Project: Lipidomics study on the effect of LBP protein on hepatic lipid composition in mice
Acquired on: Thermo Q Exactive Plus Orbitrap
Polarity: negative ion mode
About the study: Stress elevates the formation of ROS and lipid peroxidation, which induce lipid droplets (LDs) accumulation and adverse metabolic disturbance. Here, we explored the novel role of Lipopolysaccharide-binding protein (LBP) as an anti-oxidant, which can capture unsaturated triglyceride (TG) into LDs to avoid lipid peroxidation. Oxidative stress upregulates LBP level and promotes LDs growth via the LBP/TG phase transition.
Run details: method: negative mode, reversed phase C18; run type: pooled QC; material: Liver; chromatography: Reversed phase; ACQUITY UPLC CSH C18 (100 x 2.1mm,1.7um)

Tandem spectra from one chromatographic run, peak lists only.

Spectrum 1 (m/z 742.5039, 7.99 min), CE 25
<pre>
279.2328, 100
742.5085, 59
255.2329, 31
280.2368, 6
281.2459, 6
480.2736, 5
277.2163, 5
301.2287, 4
278.2199, 4
168.0056, 3
253.2171, 3
</pre>

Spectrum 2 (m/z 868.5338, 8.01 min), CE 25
<pre>
868.5366, 100
112.9846, 98
303.2333, 60
255.2333, 33
301.2339, 24
87.0075, 19
391.2254, 18
152.9946, 12
736.4944, 10
483.5346, 6
582.3037, 5
124.0907, 5
212.8949, 5
196.0307, 5
279.2327, 5
</pre>

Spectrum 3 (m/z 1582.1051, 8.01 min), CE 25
<pre>
279.2328, 100
766.5400, 63
740.5249, 60
277.2172, 27
255.2320, 15
253.2167, 6
504.3107, 4
301.2153, 3
229.2883, 3
</pre>

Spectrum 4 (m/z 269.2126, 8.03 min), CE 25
<pre>
269.2118, 100
225.2213, 4
</pre>

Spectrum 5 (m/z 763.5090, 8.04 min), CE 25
<pre>
703.5394, 100
168.0424, 22
279.2326, 6
763.5143, 5
78.9579, 5
280.2368, 4
</pre>

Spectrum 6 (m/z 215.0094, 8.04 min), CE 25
<pre>
215.0094, 100
215.0583, 1
215.1272, 1
214.9600, 1
215.0484, 1
</pre>

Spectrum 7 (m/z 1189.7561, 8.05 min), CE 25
<pre>
221.1542, 100
967.5953, 91
913.5839, 71
1189.7568, 70
257.1539, 12
605.3870, 5
220.1462, 5
275.1634, 5
273.1504, 3
277.1811, 3
</pre>

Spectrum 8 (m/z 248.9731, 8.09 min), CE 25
<pre>
248.9730, 100
249.0354, 1
</pre>

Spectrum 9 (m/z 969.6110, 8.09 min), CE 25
<pre>
969.6103, 100
751.4427, 61
533.2754, 54
205.1592, 19
315.1086, 9
95.0126, 8
709.4301, 7
491.2648, 7
763.4407, 6
83.0126, 3
277.1794, 3
545.2766, 3
301.2238, 2
401.2355, 2
</pre>

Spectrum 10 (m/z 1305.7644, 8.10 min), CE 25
<pre>
112.9845, 100
301.2075, 6
301.2447, 6
168.0521, 4
1279.1755, 4
1096.1860, 4
327.9580, 4
172.7984, 3
385.9288, 3
</pre>

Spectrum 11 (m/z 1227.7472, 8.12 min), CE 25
<pre>
969.6105, 100
915.6022, 96
221.1544, 65
301.2248, 28
751.4427, 26
697.4323, 14
533.2792, 12
607.4056, 10
205.1584, 6
655.4206, 6
275.1670, 6
277.1800, 6
223.0971, 5
255.3072, 5
</pre>

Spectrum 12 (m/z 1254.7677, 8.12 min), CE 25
<pre>
301.2031, 100
301.2464, 68
347.1048, 28
199.9327, 24
</pre>

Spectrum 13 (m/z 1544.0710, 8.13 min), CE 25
<pre>
303.2325, 100
762.5071, 83
279.2330, 57
476.2788, 10
259.2430, 7
301.2082, 7
161.4581, 3
140.0116, 3
</pre>

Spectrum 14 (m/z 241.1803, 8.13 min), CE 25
<pre>
241.1806, 100
223.1371, 14
128.8843, 13
144.8939, 13
</pre>

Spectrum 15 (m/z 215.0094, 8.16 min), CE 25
<pre>
215.0094, 100
215.1274, 1
214.9597, 1
</pre>

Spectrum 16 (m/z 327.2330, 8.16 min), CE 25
<pre>
327.2305, 100
283.2435, 69
75.0072, 16
320.7196, 12
144.9003, 11
</pre>

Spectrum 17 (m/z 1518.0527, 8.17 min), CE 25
<pre>
303.2331, 100
763.5114, 50
762.5084, 42
279.2331, 40
304.2364, 26
301.2183, 22
255.2326, 16
736.4939, 16
280.2373, 16
737.4992, 14
302.2220, 9
259.2439, 9
476.2813, 6
229.5829, 5
257.2273, 5
205.1949, 4
327.5253, 4
300.8051, 4
897.4091, 4
571.5408, 4
78.9582, 4
1064.3722, 4
</pre>

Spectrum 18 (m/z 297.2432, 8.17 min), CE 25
<pre>
297.2430, 100
297.2074, 10
297.1713, 6
297.0423, 3
</pre>

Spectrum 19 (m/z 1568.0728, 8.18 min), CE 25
<pre>
303.2318, 100
279.2326, 44
762.5059, 43
327.2324, 25
1255.4718, 20
812.5203, 19
208.0182, 19
294.5174, 18
168.0422, 17
387.3068, 15
223.3120, 14
93.6787, 14
</pre>

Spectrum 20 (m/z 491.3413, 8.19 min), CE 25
<pre>
433.2633, 100
491.3423, 3
</pre>

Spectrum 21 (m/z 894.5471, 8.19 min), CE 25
<pre>
112.9846, 100
894.5519, 26
303.2331, 18
301.2231, 17
762.5182, 11
327.2330, 10
279.2331, 10
255.2324, 7
834.5753, 6
466.5349, 6
281.2504, 5
521.3376, 5
283.2409, 5
218.9220, 5
168.0462, 5
218.8978, 4
119.1022, 4
166.9294, 4
494.8250, 4
412.8788, 4
176.0159, 4
</pre>

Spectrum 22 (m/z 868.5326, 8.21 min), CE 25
<pre>
112.9846, 100
</pre>

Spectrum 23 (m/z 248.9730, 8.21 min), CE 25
<pre>
248.9730, 100
249.0343, 1
249.1491, 1
</pre>

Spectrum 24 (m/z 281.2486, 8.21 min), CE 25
<pre>
281.2485, 100
249.0370, 2
</pre>

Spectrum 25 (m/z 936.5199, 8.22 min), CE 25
<pre>
112.9846, 100
301.2018, 13
301.2454, 11
180.9727, 8
807.7834, 4
75.9039, 4
168.0555, 4
163.0539, 4
190.8595, 4
88.8619, 4
171.9306, 4
</pre>

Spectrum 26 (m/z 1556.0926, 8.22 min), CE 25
<pre>
277.2172, 100
740.5238, 74
741.5278, 71
255.2328, 33
278.2206, 25
256.2358, 7
480.3081, 6
301.2183, 6
800.5438, 4
801.5438, 3
</pre>

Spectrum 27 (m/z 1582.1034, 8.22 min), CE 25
<pre>
279.2331, 100
766.5402, 97
740.5256, 84
277.2174, 75
255.2326, 30
740.3872, 8
281.2478, 7
279.1988, 5
504.3081, 5
666.2694, 5
230.6632, 5
1499.8181, 5
778.5519, 4
84.4728, 4
86.6720, 4
112.7523, 4
136.0838, 4
428.5571, 4
159.6093, 4
</pre>

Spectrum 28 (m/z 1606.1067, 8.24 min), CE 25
<pre>
277.2174, 100
740.5251, 77
255.2329, 76
790.5398, 74
791.5434, 73
741.5272, 59
327.2328, 57
278.2206, 24
283.2431, 22
480.3099, 19
328.2365, 18
256.2372, 17
481.3130, 7
284.2468, 6
800.5434, 5
168.0423, 4
224.0691, 4
229.1951, 4
87.8375, 3
</pre>

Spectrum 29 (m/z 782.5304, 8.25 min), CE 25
<pre>
782.5318, 100
255.2329, 87
695.4655, 71
391.2266, 68
283.2641, 65
319.2275, 55
152.9950, 37
409.2365, 32
301.2200, 31
303.2332, 31
115.0390, 23
480.3078, 23
257.2274, 16
78.9579, 14
439.2234, 10
279.2325, 9
196.0377, 7
203.1794, 6
167.1072, 5
615.0593, 4
164.1770, 4
110.8759, 3
</pre>

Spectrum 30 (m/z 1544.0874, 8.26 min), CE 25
<pre>
279.2339, 100
737.4962, 59
740.5261, 49
301.2095, 46
738.5071, 44
255.2313, 43
302.2206, 40
728.5211, 39
736.5034, 32
239.8287, 29
277.2199, 25
98.2763, 24
118.3430, 23
323.0583, 23
397.8694, 22
583.1190, 21
126.3361, 19
</pre>

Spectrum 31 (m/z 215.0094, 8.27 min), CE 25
<pre>
215.0093, 100
215.1278, 1
214.9598, 1
</pre>

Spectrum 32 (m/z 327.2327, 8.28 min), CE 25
<pre>
327.2307, 100
283.2434, 52
75.0076, 20
229.1945, 16
233.2627, 14
110.0622, 12
124.9782, 10
252.0593, 10
</pre>

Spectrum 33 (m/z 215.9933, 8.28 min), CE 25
<pre>
215.9934, 100
144.0079, 3
</pre>

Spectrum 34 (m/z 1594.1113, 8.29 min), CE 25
<pre>
790.5415, 100
728.5221, 84
279.2332, 77
327.2336, 57
255.2336, 31
241.2166, 22
283.2419, 15
788.5292, 14
227.9693, 14
301.2160, 11
480.3068, 10
87.6558, 9
329.2466, 9
265.2181, 8
78.6707, 8
764.1573, 8
476.9894, 7
706.8486, 7
610.2534, 7
1357.2806, 7
148.2852, 6
174.2862, 6
</pre>

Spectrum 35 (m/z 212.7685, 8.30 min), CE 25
<pre>
144.9079, 100
98.2739, 77
151.1133, 70
81.2881, 62
155.9174, 60
96.2337, 58
</pre>

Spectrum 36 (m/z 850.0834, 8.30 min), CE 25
<pre>
327.2329, 100
790.5399, 93
255.2328, 62
283.2432, 35
480.3096, 18
168.0429, 5
229.1959, 5
224.0694, 3
</pre>

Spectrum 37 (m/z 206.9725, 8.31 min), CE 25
<pre>
162.9822, 100
206.9723, 46
118.9922, 12
</pre>

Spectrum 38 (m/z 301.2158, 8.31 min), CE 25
<pre>
226.7908, 100
154.9064, 94
256.2725, 92
167.8329, 89
297.8190, 88
98.8581, 78
124.1354, 77
</pre>

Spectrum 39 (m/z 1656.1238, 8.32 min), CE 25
<pre>
790.5394, 100
791.5428, 93
327.2328, 80
255.2328, 47
283.2431, 26
328.2362, 24
480.3097, 13
256.2361, 10
284.2465, 7
481.3134, 5
850.5602, 4
168.0423, 4
87.8369, 4
229.1960, 4
87.9483, 3
</pre>

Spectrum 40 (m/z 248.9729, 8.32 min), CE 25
<pre>
248.9730, 100
249.0351, 1
249.1497, 1
</pre>

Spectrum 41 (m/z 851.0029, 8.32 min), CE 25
<pre>
327.2329, 100
255.2329, 68
790.5399, 66
283.2431, 39
791.5436, 23
480.3096, 19
328.2368, 10
229.1963, 5
168.0421, 5
224.0694, 4
256.2365, 4
462.3002, 3
</pre>

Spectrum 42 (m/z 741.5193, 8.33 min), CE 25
<pre>
280.2362, 100
279.2329, 61
281.2396, 60
741.5281, 53
277.2174, 29
278.2198, 21
282.2423, 20
289.2955, 11
255.2320, 10
288.2916, 9
301.2412, 8
478.2858, 6
256.2368, 5
168.0445, 4
499.5601, 4
</pre>

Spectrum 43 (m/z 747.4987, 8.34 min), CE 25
<pre>
687.5449, 100
168.0424, 11
327.2331, 4
255.2329, 4
</pre>

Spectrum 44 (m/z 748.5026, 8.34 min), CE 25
<pre>
688.5482, 100
168.0424, 11
687.5454, 5
</pre>

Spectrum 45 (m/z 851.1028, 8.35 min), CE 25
<pre>
791.5435, 100
327.2328, 87
255.2329, 73
328.2364, 46
283.2433, 34
790.5406, 26
256.2362, 20
480.3096, 17
284.2464, 15
481.3130, 9
168.0426, 7
229.1962, 6
224.0692, 5
87.9482, 3
</pre>

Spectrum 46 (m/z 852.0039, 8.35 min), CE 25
<pre>
791.5430, 100
327.2328, 99
328.2362, 88
255.2329, 86
256.2362, 46
792.5460, 43
283.2430, 43
284.2462, 33
481.3140, 16
480.3085, 15
329.2394, 9
229.1960, 7
168.0421, 6
224.0697, 6
790.5400, 5
230.1996, 4
301.2291, 4
257.2393, 4
87.9486, 4
285.2507, 3
</pre>

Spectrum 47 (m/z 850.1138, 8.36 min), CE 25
<pre>
327.2329, 100
790.5399, 89
255.2328, 64
283.2430, 36
480.3094, 19
229.1958, 5
168.0426, 5
224.0686, 4
</pre>

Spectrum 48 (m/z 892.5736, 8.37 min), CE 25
<pre>
87.0076, 100
255.2327, 38
327.2328, 25
820.5171, 21
391.2240, 17
152.9950, 12
301.2145, 11
343.6901, 10
827.9097, 10
555.0237, 9
84.0251, 9
123.1439, 8
249.2392, 8
</pre>

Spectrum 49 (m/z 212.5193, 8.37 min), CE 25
<pre>
144.9052, 100
160.0300, 93
112.9184, 84
</pre>

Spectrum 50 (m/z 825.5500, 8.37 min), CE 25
<pre>
481.3130, 100
480.3101, 90
255.2333, 60
256.2354, 40
765.5234, 29
279.2331, 21
301.2160, 20
825.5516, 16
280.2377, 15
303.2313, 15
311.2970, 14
505.3129, 12
302.2209, 12
610.0104, 8
422.6854, 8
247.1312, 8
198.1878, 8
235.7696, 7
132.8276, 7
</pre>

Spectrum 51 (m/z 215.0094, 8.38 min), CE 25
<pre>
215.0094, 100
215.0587, 1
215.1275, 1
</pre>

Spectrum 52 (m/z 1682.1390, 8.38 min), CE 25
<pre>
327.2330, 100
816.5557, 57
817.5588, 57
790.5393, 55
791.5438, 49
281.2487, 35
283.2431, 33
255.2330, 32
328.2362, 30
506.3247, 10
284.2463, 10
480.3079, 9
282.2523, 9
256.2375, 6
301.2300, 5
168.0420, 5
229.1960, 5
224.0687, 4
</pre>

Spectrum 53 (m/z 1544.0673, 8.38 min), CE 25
<pre>
279.2329, 100
738.5092, 47
277.2158, 4
476.2784, 4
301.2271, 3
</pre>

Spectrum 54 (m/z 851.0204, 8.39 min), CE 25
<pre>
327.2330, 100
255.2329, 74
790.5399, 62
283.2430, 40
791.5431, 36
328.2365, 23
480.3099, 18
256.2368, 10
284.2468, 8
168.0424, 7
224.0687, 6
229.1968, 5
481.3127, 3
</pre>

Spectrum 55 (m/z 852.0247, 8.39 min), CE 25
<pre>
791.5434, 100
327.2329, 79
328.2364, 73
255.2329, 70
256.2363, 37
283.2430, 33
792.5462, 33
284.2461, 28
481.3129, 15
480.3103, 13
329.2400, 9
168.0420, 7
790.5427, 5
224.0690, 5
229.1961, 4
230.1996, 4
87.9483, 3
</pre>

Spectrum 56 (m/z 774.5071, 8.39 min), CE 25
<pre>
281.2487, 100
282.2518, 70
327.2330, 39
279.2329, 20
267.2326, 18
280.2364, 15
283.2424, 13
328.2359, 12
152.9947, 8
283.2675, 8
464.2812, 7
284.2673, 7
714.4941, 5
255.2331, 4
</pre>

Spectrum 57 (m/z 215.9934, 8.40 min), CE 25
<pre>
215.9931, 100
144.0080, 2
</pre>

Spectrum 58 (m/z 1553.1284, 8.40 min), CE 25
<pre>
687.5449, 100
790.5399, 8
168.0425, 5
327.2328, 5
76.3932, 4
</pre>

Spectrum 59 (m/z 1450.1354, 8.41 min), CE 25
<pre>
687.5451, 100
168.0426, 4
</pre>

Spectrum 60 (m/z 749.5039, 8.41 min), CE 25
<pre>
689.5511, 100
688.5491, 10
168.0424, 10
687.5454, 4
78.9579, 3
</pre>

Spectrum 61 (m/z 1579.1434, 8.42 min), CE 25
<pre>
687.5456, 100
688.5493, 75
817.5602, 8
816.5524, 8
168.0422, 7
327.2325, 7
281.2478, 5
78.9579, 3
76.3930, 3
</pre>

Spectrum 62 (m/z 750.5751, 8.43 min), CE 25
<pre>
303.2328, 100
255.2328, 60
690.5236, 59
227.2013, 53
267.2328, 40
329.2484, 24
241.2170, 12
464.2786, 9
259.2430, 6
140.0109, 5
168.0424, 5
689.5533, 4
688.5464, 4
480.3109, 3
196.0378, 3
</pre>

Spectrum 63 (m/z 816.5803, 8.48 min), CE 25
<pre>
279.2329, 100
816.5714, 94
281.2485, 66
327.2329, 43
283.2426, 17
506.3258, 7
255.2324, 6
554.3461, 6
536.3339, 3
112.9848, 3
</pre>
